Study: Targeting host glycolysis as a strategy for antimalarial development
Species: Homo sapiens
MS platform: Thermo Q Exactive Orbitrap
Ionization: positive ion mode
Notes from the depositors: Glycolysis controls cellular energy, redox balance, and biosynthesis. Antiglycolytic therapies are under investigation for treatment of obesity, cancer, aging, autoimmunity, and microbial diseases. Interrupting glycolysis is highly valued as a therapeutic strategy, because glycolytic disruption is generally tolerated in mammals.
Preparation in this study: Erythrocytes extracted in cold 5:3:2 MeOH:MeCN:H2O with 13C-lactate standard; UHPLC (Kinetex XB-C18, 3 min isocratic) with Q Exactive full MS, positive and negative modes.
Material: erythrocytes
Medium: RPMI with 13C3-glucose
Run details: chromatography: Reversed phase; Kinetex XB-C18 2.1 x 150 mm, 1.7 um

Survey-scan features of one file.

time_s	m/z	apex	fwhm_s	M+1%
68	244.924	1.2e6	5	-
68	730.719	1.0e6	3	-
68	798.706	1.0e6	3	22
68	344.858	9.7e5	4	-
68	866.694	7.4e5	3	25
68	648.756	7.4e5	3	-
68	716.744	6.4e5	3	-
68	216.015	4.4e5	5	-
68	882.667	4.1e5	3	-
68	596.743	3.5e5	3	-
69	435.018	4.0e6	2	-
69	236.080	2.3e6	3	-
69	213.075	1.9e6	3	-
69	235.057	1.8e6	3	-
69	317.115	1.5e6	7	-
69	84.912	1.3e6	6	-
69	287.162	1.2e6	10	-
69	197.101	1.1e6	6	-
69	251.031	9.3e5	3	-
69	219.083	8.4e5	5	-
69	255.136	8.1e5	7	-
69	173.058	6.6e5	8	-
69	86.909	5.3e5	6	-
69	220.106	4.4e5	3	-
69	246.181	3.3e5	3	-
69	299.044	1.1e8	3	8
69	315.017	9.0e7	3	9
69	283.070	2.7e7	3	9
69	383.005	1.4e7	2	-
69	575.098	1.1e7	2	19
69	367.031	1.1e7	2	-
69	450.992	7.6e6	2	-
69	398.979	7.1e6	2	-
69	591.072	7.1e6	2	-
69	466.966	4.0e6	2	-
69	351.057	3.6e6	2	-
69	207.014	2.6e6	4	-
69	222.988	1.9e6	3	-
69	357.249	1.6e6	3	14
69	265.112	1.6e6	3	-
69	192.999	6.2e5	3	-
69	76.040	3.9e5	2	-
70	239.106	9.5e8	3	8
70	277.061	7.1e8	3	8
70	261.088	4.3e8	3	8
70	477.204	2.1e8	2	19
70	515.160	4.1e7	3	18
70	499.186	3.6e7	3	19
70	104.107	2.9e7	3	6
70	385.175	2.9e7	2	15
70	175.119	2.6e7	3	6
70	737.285	1.4e7	2	33
70	715.303	1.2e7	2	35
70	537.142	9.0e6	3	19
70	559.124	8.4e6	3	19
70	185.032	7.9e6	3	-
70	240.104	5.4e6	3	-
70	521.168	5.3e6	3	-
70	753.258	5.1e6	2	-
70	413.217	4.9e6	3	-
70	553.116	4.1e6	3	-
70	179.128	3.6e6	3	19
70	775.241	3.6e6	2	-
70	296.066	3.2e6	3	-
70	797.222	3.0e6	2	-
70	407.157	2.9e6	3	-
70	280.092	2.4e6	3	-
70	281.055	2.3e6	3	-
70	759.267	2.2e6	2	-
70	543.150	2.2e6	3	-
70	69.265	1.4e6	3	-
70	302.114	1.2e6	3	-
70	65.271	8.6e5	3	-
70	200.068	8.4e5	3	-
70	198.124	6.6e5	3	-
70	158.092	6.5e5	3	-
70	171.017	6.4e5	3	-
70	110.072	5.7e5	3	-
70	467.095	5.1e5	3	-
71	147.076	7.1e7	3	5
71	130.050	4.7e7	3	5
71	162.112	3.3e7	3	9
71	90.056	9.9e6	3	-
71	120.066	8.2e6	3	-
71	169.058	6.7e6	3	7
71	84.045	6.5e6	3	-
71	74.061	6.3e6	3	-
71	133.061	4.7e6	6	-
71	176.103	3.8e6	2	-
71	106.050	3.6e6	6	-
71	159.076	3.5e6	2	-
71	258.110	3.5e6	3	-
71	441.151	3.1e6	3	-
71	444.161	3.1e6	3	-
71	371.159	2.9e6	3	-
71	185.128	1.4e6	3	-
71	101.071	1.2e6	3	-
71	371.196	1.1e6	3	-
71	151.048	1.1e6	3	-
71	152.038	9.4e5	3	-
71	184.073	9.0e5	3	-
71	184.094	8.9e5	3	-
71	87.056	7.5e5	4	-
71	152.032	7.1e5	3	-
71	155.043	7.0e5	3	-
71	118.087	1.9e8	3	6
71	206.063	6.8e7	3	-
71	203.052	6.1e7	3	-
71	156.042	4.5e7	3	6
71	140.068	3.7e7	3	-
71	79.022	3.1e7	3	-
71	222.036	2.5e7	3	-
71	219.026	2.2e7	3	-
71	129.066	1.6e7	3	-
71	114.067	4.8e6	3	-
71	242.642	2.2e6	3	-
71	221.025	1.6e6	2	-
71	230.114	1.5e6	3	-
71	83.061	1.5e6	2	-
71	85.029	7.2e5	3	-
71	173.128	3.1e5	3	-
72	132.077	4.8e8	3	4
72	116.071	1.1e8	3	5
72	146.118	1.9e7	3	8
72	170.033	9.1e6	3	-
72	70.066	8.3e6	3	-
72	133.074	5.2e6	2	-
72	138.055	4.4e6	2	-
72	154.059	3.7e6	3	-
72	244.079	3.3e6	3	-
72	260.053	3.1e6	3	-
72	136.048	2.8e6	3	-
72	104.071	1.5e6	4	-
72	122.027	1.4e6	3	-
72	422.105	1.2e6	2	-
72	279.047	9.0e5	2	-
72	152.022	7.1e5	3	-
72	138.053	6.7e5	3	-
72	191.103	6.4e5	3	-
73	204.123	4.8e7	3	10
73	160.133	2.2e7	2	7
73	241.154	1.8e7	2	14
73	144.102	1.8e7	2	-
73	72.082	1.7e7	2	-
73	229.155	9.3e6	3	-
73	182.058	8.9e6	2	-
73	192.159	8.8e6	3	8
73	134.027	6.1e6	2	-
73	370.175	4.0e6	2	-
73	468.195	3.7e6	2	-
73	268.052	3.6e6	2	-
73	214.141	3.4e6	2	-
73	186.112	2.8e6	2	-
73	205.118	2.4e6	2	-
73	262.128	2.4e6	2	-
73	188.128	1.7e6	2	-
73	189.123	1.3e6	2	-
73	194.118	1.3e6	2	-
73	174.149	1.2e6	2	-
73	88.022	1.1e6	4	-
73	175.108	1.0e6	2	-
73	172.133	8.5e5	2	-
73	295.074	7.1e5	4	-
73	226.105	6.4e5	3	-
73	161.092	4.3e5	3	-
73	74.097	4.2e5	17	-
73	101.004	3.3e8	5	2
73	132.102	2.6e8	2	7
73	81.018	1.6e8	2	-
73	123.056	3.9e7	2	7
73	182.081	3.1e7	2	9
73	116.977	3.0e7	4	-
73	179.017	2.7e7	4	5
73	150.058	2.5e7	2	-
73	230.096	1.6e7	2	10
73	136.076	1.2e7	2	-
73	218.139	9.3e6	2	-
73	120.081	8.8e6	2	10
73	165.055	7.4e6	2	-
73	210.116	6.8e6	2	-
73	375.224	5.9e6	2	-
73	123.044	5.4e6	2	-
73	133.032	5.2e6	2	-
73	87.101	4.3e6	2	-
73	779.428	4.3e6	2	-
73	714.893	3.9e6	2	-
73	153.139	3.3e6	2	-
73	714.726	3.2e6	2	-
73	249.243	3.1e6	2	-
73	186.106	3.1e6	2	-
73	102.003	2.9e6	6	-
73	779.518	2.9e6	2	-
73	147.044	2.7e6	2	-
73	142.030	2.7e6	2	-
73	104.053	2.6e6	2	-
73	300.277	2.4e6	6	37
73	249.494	2.3e6	2	-
73	779.791	2.2e6	3	-
73	119.049	2.2e6	2	-
73	857.368	2.2e6	2	-
73	507.354	2.1e6	2	-
73	118.976	2.1e6	4	-
73	363.836	1.8e6	4	-
73	262.165	1.7e6	2	-
73	246.091	1.7e6	4	-
73	285.610	1.7e6	2	-
73	138.018	1.6e6	11	-
73	215.139	1.5e6	2	-
73	391.565	1.5e6	2	-
73	118.973	1.4e6	4	-
73	857.670	1.4e6	4	-
73	715.060	1.0e6	3	-
73	368.590	1.0e6	4	-
73	464.516	9.8e5	2	-
73	513.980	9.7e5	3	-
73	614.358	9.4e5	5	-
73	219.134	9.1e5	2	-
73	779.882	8.5e5	2	-
73	368.339	8.0e5	2	-
73	391.765	6.6e5	2	-
73	247.129	5.6e5	2	-
74	79.022	3.3e9	4	-
74	166.086	9.2e6	4	9
74	439.013	2.8e6	6	-
74	714.809	2.4e6	3	-
74	659.669	1.2e6	3	-
74	168.020	9.6e5	10	-
74	444.811	7.6e5	2	-
74	445.013	7.5e5	4	-
74	209.055	5.6e5	4	-
74	371.843	5.0e5	4	-
74	439.815	4.6e5	3	-
74	414.215	2.2e7	7	23
74	225.010	1.2e6	11	-
74	370.031	8.4e5	6	-
74	137.503	5.1e5	4	-
75	157.035	2.1e8	21	5
75	398.241	9.7e6	7	20
75	773.493	2.1e6	6	48
75	101.000	1.5e6	4	-
75	225.030	8.9e5	2	-
75	83.022	7.2e5	26	-
75	268.069	7.0e5	2	-
75	261.110	6.9e5	12	-
75	154.993	5.8e5	4	-
75	161.027	5.4e5	6	-
75	522.328	4.9e5	4	-
76	80.028	4.6e6	17	-
76	80.021	3.7e7	10	-
76	376.259	1.1e7	8	23
76	188.071	1.0e7	6	11
76	144.988	9.9e6	4	-
76	366.346	6.2e6	6	-
76	205.097	5.6e6	5	13
76	146.007	4.2e6	17	-
76	439.213	4.0e6	6	-
76	439.414	3.7e6	4	-
76	439.614	2.1e6	7	-
76	142.030	1.2e6	5	-
76	146.060	1.0e6	4	-
76	313.868	6.2e5	3	-
76	443.196	4.6e5	3	-
76	379.348	4.5e5	4	-
77	366.179	8.3e6	6	41
77	366.012	5.5e6	6	62
77	789.467	3.8e6	7	59
77	390.010	1.5e6	9	-
77	285.100	1.0e6	7	-
77	379.181	7.5e5	5	-
77	105.981	5.1e5	9	-
77	127.513	4.3e5	7	-
77	454.273	4.1e5	6	-
77	79.022	4.1e9	7	-
77	159.031	2.0e7	21	5
77	123.056	1.4e7	8	-
77	81.026	1.0e7	9	-
77	393.286	4.2e6	7	20
77	247.144	3.3e6	6	17
77	102.055	3.3e6	6	-
77	393.020	1.7e6	7	-
77	314.012	1.6e6	2	-
77	129.013	1.4e6	11	-
77	213.142	1.3e6	8	-
77	523.313	1.2e6	4	-
77	166.501	1.2e6	9	-
77	509.297	1.2e6	5	-
77	271.974	9.4e5	4	-
77	269.968	9.4e5	8	-
77	147.005	7.3e5	6	-
77	189.531	6.7e5	7	-
77	246.614	6.0e5	3	-
77	193.961	5.5e5	4	-
77	315.006	4.6e5	3	-
78	148.060	4.9e7	6	5
78	116.035	4.5e6	4	-
78	158.035	3.7e6	21	-
78	386.159	2.1e6	6	-
78	157.042	1.4e6	20	-
78	83.017	1.0e6	22	-
78	165.501	7.6e5	7	-
78	177.007	7.0e5	10	-
78	191.954	6.8e5	3	-
78	372.143	6.4e5	6	-
78	176.975	5.5e5	7	-
78	155.991	5.3e5	4	-
78	158.513	4.3e5	4	-
79	88.040	6.7e6	6	-
79	157.515	2.8e6	9	-
79	120.048	2.4e6	11	-
79	134.045	4.9e7	5	4
79	473.120	4.4e6	5	17
79	176.009	4.1e6	14	-
79	138.000	3.0e6	16	-
79	427.095	2.9e6	4	17
79	74.025	2.4e6	6	-
79	160.497	2.1e6	6	-
79	252.108	1.1e6	4	-
79	186.943	6.7e5	6	-
79	118.508	6.6e5	11	-
79	112.051	6.4e5	2	-
79	431.073	6.0e5	2	-
79	79.105	5.8e5	12	-
79	79.049	5.6e5	2	-
79	328.019	4.5e5	3	-
80	97.995	1.2e6	12	-
80	145.490	8.2e5	9	-
80	228.965	7.5e5	12	-
80	212.059	6.4e5	6	-
80	342.984	6.2e5	4	-
80	164.967	6.0e5	6	-
80	182.978	3.8e5	6	-
80	134.956	3.8e5	11	-
80	152.054	3.6e5	3	-
81	137.002	1.9e7	14	-
81	146.986	2.5e6	13	-
81	137.504	1.2e6	11	-
81	217.044	1.1e6	6	-
81	157.041	1.0e6	12	-
81	144.489	8.8e5	12	-
81	226.030	5.0e5	3	-
81	289.974	4.4e5	3	-
81	79.022	4.2e9	4	2
81	144.988	1.4e7	8	-
81	145.988	5.3e6	13	-
81	287.978	3.7e6	9	-
81	167.487	3.6e6	13	-
81	209.964	2.2e6	10	-
81	184.995	1.8e6	7	-
81	213.963	1.4e6	11	-
81	145.986	1.4e6	9	-
81	65.994	1.3e6	26	-
81	143.990	1.3e6	6	-
81	260.956	1.0e6	17	-
81	185.993	9.9e5	4	-
81	154.993	9.4e5	9	-
81	225.030	7.7e5	7	-
81	215.958	7.0e5	7	-
81	146.487	6.9e5	7	-
81	147.984	5.7e5	4	-
81	355.067	5.6e5	7	-
81	191.066	4.0e5	8	-
81	157.046	3.6e5	4	-
82	256.960	5.6e6	16	-
82	153.489	2.3e6	11	-
82	178.946	1.6e6	45	-
82	157.029	1.3e6	22	-
82	78.014	8.3e5	16	-
82	140.010	7.8e5	6	-
82	148.992	7.6e5	7	-
82	167.499	5.5e5	9	-
82	258.961	1.7e6	22	-
82	191.978	9.5e5	8	-
82	204.000	4.7e5	4	-
82	241.991	4.0e5	6	-
82	137.476	3.4e5	4	-
82	230.966	3.2e5	7	-
83	132.102	8.1e6	4	-
83	319.001	6.9e5	9	-
83	259.983	6.6e5	8	-
83	126.494	6.1e5	11	-
84	79.022	4.0e9	4	-
84	101.079	3.7e5	3	-
84	317.115	3.6e5	8	-
84	136.972	3.4e5	6	-
84	81.018	2.0e8	11	-
84	240.987	5.0e6	11	-
84	166.489	4.0e5	7	-
84	153.959	3.5e5	4	-
85	150.951	3.2e6	14	-
85	180.984	6.2e5	43	-
85	138.998	5.7e5	4	-
85	152.952	5.5e5	11	-
85	274.103	5.3e5	3	-
85	219.010	5.1e5	7	-
85	255.963	4.4e5	7	-
85	406.005	4.2e5	4	-
85	254.964	4.1e5	12	-
86	162.974	1.5e6	10	-
86	154.487	6.9e5	13	-
86	242.983	4.8e5	9	-
